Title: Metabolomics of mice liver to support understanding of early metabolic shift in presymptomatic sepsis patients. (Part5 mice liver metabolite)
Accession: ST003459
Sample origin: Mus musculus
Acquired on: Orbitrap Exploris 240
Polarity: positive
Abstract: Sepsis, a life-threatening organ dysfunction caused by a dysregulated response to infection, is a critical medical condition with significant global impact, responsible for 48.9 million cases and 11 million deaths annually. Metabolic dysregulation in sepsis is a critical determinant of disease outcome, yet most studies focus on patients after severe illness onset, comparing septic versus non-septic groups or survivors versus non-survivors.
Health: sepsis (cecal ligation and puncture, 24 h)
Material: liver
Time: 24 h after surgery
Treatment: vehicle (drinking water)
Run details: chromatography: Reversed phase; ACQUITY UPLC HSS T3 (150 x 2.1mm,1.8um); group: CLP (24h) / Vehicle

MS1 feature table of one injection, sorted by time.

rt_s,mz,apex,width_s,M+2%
393,694.374,1.8e5,3,-
393,765.185,1.7e5,3,-
393,682.129,1.4e5,3,-
393,99.044,1.3e5,7,-
393,726.911,1.3e5,3,-
393,501.246,1.2e5,6,-
394,782.932,1.2e6,3,-
394,488.308,5.9e5,3,-
394,463.759,4.0e5,3,-
394,372.202,3.1e5,3,-
394,345.213,3.1e5,2,-
394,637.719,2.9e5,3,-
394,638.387,2.8e5,3,-
394,553.349,2.8e5,3,-
394,485.327,2.7e5,3,-
394,688.403,2.6e5,3,-
394,529.617,2.1e5,3,-
394,503.325,2.0e5,3,-
394,252.166,1.9e5,3,-
394,690.132,1.7e5,3,-
394,634.317,1.3e5,6,-
394,478.272,5.9e5,3,-
394,781.403,3.5e5,3,-
394,253.152,3.4e5,3,-
394,521.301,2.8e5,3,-
394,334.177,2.0e5,4,-
394,575.323,1.5e5,3,-
394,364.227,1.4e5,3,-
394,253.100,1.2e5,3,-
394,716.383,1.2e5,4,-
394,760.079,1.1e5,5,-
395,578.359,1.1e6,3,-
395,598.357,7.4e5,3,-
395,260.160,6.3e5,5,-
395,282.142,6.0e5,3,-
395,620.338,5.4e5,3,-
395,273.121,4.7e5,3,-
395,438.725,3.0e5,3,-
395,327.137,2.5e5,6,-
395,223.154,2.1e5,5,-
395,620.839,2.0e5,3,-
395,566.297,1.9e5,3,-
395,318.202,1.6e5,3,-
395,489.773,1.5e5,3,-
395,326.148,1.4e5,3,-
395,786.919,1.2e5,3,-
396,467.238,1.1e6,3,-
396,329.150,1.0e6,3,-
396,472.325,6.3e5,3,-
396,399.261,5.9e5,3,-
396,875.032,4.5e5,3,-
396,874.831,4.2e5,3,-
396,874.631,3.6e5,3,-
396,729.194,3.3e5,3,-
396,799.802,3.3e5,2,-
396,688.696,3.0e5,3,-
396,875.232,2.8e5,3,-
396,799.602,2.8e5,2,-
396,371.235,2.7e5,3,-
396,542.799,2.6e5,3,-
396,421.243,2.4e5,3,-
396,800.003,2.4e5,6,-
396,729.027,2.3e5,3,-
396,697.706,2.0e5,3,-
396,874.431,1.6e5,3,-
396,385.137,1.5e5,3,-
396,604.350,1.3e5,3,-
396,517.316,1.1e5,3,-
396,86.096,1.1e6,3,-
396,636.347,1.1e6,3,-
396,522.340,1.1e6,3,-
396,607.369,1.0e6,3,-
396,797.000,6.2e5,3,-
396,797.201,6.2e5,3,-
396,796.800,5.6e5,3,-
396,302.207,5.2e5,3,-
396,846.468,4.4e5,3,-
396,797.400,4.0e5,3,-
396,612.375,3.4e5,3,-
396,664.335,2.6e5,4,-
396,324.190,2.5e5,5,-
396,511.792,2.2e5,3,-
396,171.113,1.7e5,5,-
396,775.410,1.5e5,3,-
396,328.211,1.3e5,3,-
396,689.882,1.2e5,4,-
397,336.192,9.5e5,3,-
397,368.161,8.7e5,3,-
397,296.158,7.4e5,3,-
397,256.166,7.0e5,3,-
397,257.150,6.5e5,3,-
397,524.004,6.2e5,3,-
397,358.174,6.0e5,3,-
397,254.094,5.2e5,3,-
397,331.989,4.9e5,3,-
397,497.794,4.8e5,3,-
397,490.287,3.8e5,3,-
397,581.334,2.9e5,3,-
397,646.320,2.8e5,3,-
397,433.748,2.4e5,3,-
397,225.160,2.4e5,3,-
397,492.269,2.2e5,3,-
397,497.480,2.1e5,3,-
397,503.263,1.8e5,3,-
397,199.126,1.7e5,25,-
397,247.144,1.7e5,3,-
397,382.245,1.6e5,5,-
397,574.320,1.1e5,3,-
398,495.329,1.4e6,3,-
398,255.132,1.2e6,3,-
398,449.241,1.2e6,3,-
398,401.287,1.1e6,3,-
398,449.040,8.7e5,3,-
398,449.441,7.1e5,3,-
398,413.755,6.8e5,3,-
398,373.281,5.0e5,3,-
398,566.795,4.8e5,3,-
398,566.544,3.7e5,3,-
398,709.386,3.4e5,3,-
398,510.783,3.2e5,3,-
398,755.390,3.1e5,2,-
398,518.801,3.1e5,3,-
398,449.642,2.9e5,3,-
398,586.003,2.6e5,3,-
398,515.317,2.3e5,3,-
398,187.097,2.1e5,5,-
398,772.757,2.1e5,3,-
398,171.101,2.0e5,7,-
398,111.080,1.6e5,7,-
398,710.051,1.5e5,4,-
398,567.297,1.4e5,5,-
398,153.091,1.3e5,5,-
398,201.123,1.3e5,5,-
398,474.288,8.8e5,3,-
398,623.842,5.2e5,4,-
398,504.613,4.6e5,3,-
398,580.070,3.7e5,3,-
398,527.356,3.5e5,3,-
398,623.591,2.9e5,4,-
398,831.018,2.7e5,3,-
398,213.160,2.4e5,5,-
398,568.346,2.1e5,3,-
398,624.343,1.8e5,3,-
398,693.015,1.7e5,3,-
399,377.146,9.6e5,3,-
399,831.618,8.6e5,3,-
399,831.415,8.1e5,3,-
399,831.217,6.9e5,3,-
399,399.128,6.0e5,3,-
399,699.404,4.1e5,3,-
399,704.069,2.6e5,3,-
399,509.285,2.6e5,3,-
399,692.848,1.4e5,3,-
399,350.207,1.2e5,4,-
400,328.223,1.1e6,3,-
400,853.476,9.5e5,3,-
400,559.802,7.2e5,3,-
400,294.145,5.1e5,3,-
400,596.329,4.5e5,3,-
400,336.138,4.3e5,3,-
400,709.075,3.3e5,3,-
400,598.991,3.3e5,3,-
400,676.361,2.8e5,3,-
400,373.245,2.8e5,4,-
400,867.033,2.5e5,3,-
400,585.367,2.4e5,3,-
400,665.358,1.9e5,3,-
400,675.388,1.6e5,3,-
400,612.647,1.4e5,3,-
400,338.205,1.3e6,3,-
400,604.985,1.2e6,3,-
400,203.139,8.8e5,3,-
400,646.884,6.0e5,3,-
400,225.121,5.9e5,3,-
400,577.280,5.0e5,3,-
400,392.218,4.2e5,3,-
400,658.001,3.9e5,4,-
400,431.592,3.3e5,3,-
400,603.331,3.3e5,3,-
400,669.852,2.6e5,3,-
400,293.153,2.5e5,4,-
400,803.429,2.0e5,4,-
400,346.197,1.7e5,4,-
400,450.488,1.6e5,3,-
400,375.203,1.5e5,4,-
400,611.359,1.3e5,4,-
401,741.385,9.8e5,3,-
401,477.618,8.7e5,3,-
401,451.843,6.1e5,3,-
401,550.284,4.1e5,2,-
401,463.751,3.9e5,3,-
401,534.311,3.5e5,3,-
401,455.245,2.9e5,3,-
401,143.107,2.2e5,21,-
401,513.303,2.0e5,3,-
401,784.072,1.9e5,3,-
401,198.160,1.7e5,3,-
402,86.096,1.2e6,3,-
402,289.116,1.0e6,2,-
402,703.906,7.3e5,3,-
